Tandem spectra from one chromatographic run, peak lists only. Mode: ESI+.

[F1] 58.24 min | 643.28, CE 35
m/z          相対強度
303.11       34
448.22       44
480.19       97
506.25       50
520.17       47
522.20       204
593.15       20
611.15       999
625.26       101

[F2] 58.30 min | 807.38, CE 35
m/z          相対強度
425.21       206
471.07       293
553.50       221
613.33       231
626.98       207
631.35       251
644.41       278
645.43       327
743.26       292
757.23       417
771.14       288
775.35       999
779.45       624
789.13       852

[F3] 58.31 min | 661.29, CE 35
m/z          相対強度
476.23       47
504.26       357
506.18       999
522.16       72
538.11       37
611.20       26
625.33       41
628.40       46
629.23       252
642.37       39
643.16       190

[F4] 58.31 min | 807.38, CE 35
m/z          相対強度
407.26       132
437.77       176
438.40       367
611.53       248
613.96       224
624.47       152
644.99       163
646.26       220
656.62       369
719.89       204
726.31       200
744.84       249
776.42       543
790.16       999

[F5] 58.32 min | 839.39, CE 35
m/z          相対強度
384.30       94
402.20       128
431.30       119
560.50       82
578.37       876
579.47       358
658.39       87
662.36       197
676.34       999
677.42       288
740.29       233
741.51       132
807.22       107
820.69       155

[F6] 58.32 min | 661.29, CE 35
m/z          相対強度
475.14       28
477.25       56
504.24       155
505.23       389
506.23       428
507.22       999
522.17       30
523.24       56
539.28       30
626.27       47
629.15       41
630.17       278
643.18       39
644.17       234

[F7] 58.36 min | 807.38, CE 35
m/z          相対強度
391.26       273
435.29       479
437.36       653
453.41       389
470.95       275
575.24       283
627.24       521
644.93       721
687.09       385
743.35       294
761.45       422
771.06       351
775.30       813
789.20       999

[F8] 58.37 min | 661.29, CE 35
m/z          相対強度
476.24       51
504.30       366
506.19       999
522.22       66
611.17       21
625.31       41
629.14       273
643.08       180

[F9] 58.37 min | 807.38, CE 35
m/z          相対強度
408.45       238
436.94       263
438.38       157
453.09       206
454.33       153
615.34       183
621.56       209
688.22       293
690.68       161
710.69       178
762.22       347
771.93       299
776.13       999
790.35       685

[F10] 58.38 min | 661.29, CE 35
m/z          相対強度
476.23       32
477.27       55
504.27       221
505.25       392
506.20       498
507.23       999
522.10       24
523.24       59
626.33       41
629.20       60
630.29       263
643.24       77
644.16       208

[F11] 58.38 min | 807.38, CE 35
m/z          相対強度
345.48       107
391.70       171
407.47       118
633.78       290
639.01       190
641.05       131
647.46       209
689.33       160
733.28       580
763.56       121
777.25       174
786.06       137
791.05       506
793.55       999

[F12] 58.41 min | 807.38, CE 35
m/z          相対強度
267.09       228
357.37       230
391.44       430
435.35       239
437.21       999
453.23       382
593.18       193
613.18       244
631.23       316
639.53       262
743.35       280
761.32       697
775.22       243
789.29       177

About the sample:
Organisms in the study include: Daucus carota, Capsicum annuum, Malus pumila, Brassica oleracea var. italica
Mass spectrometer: LTQ-FT (Thermo Fisher Scientific)
Sample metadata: organism: Spinacia oleracea; tissue: shoot; isolate: KDRI2022_SE62_KP013
Project: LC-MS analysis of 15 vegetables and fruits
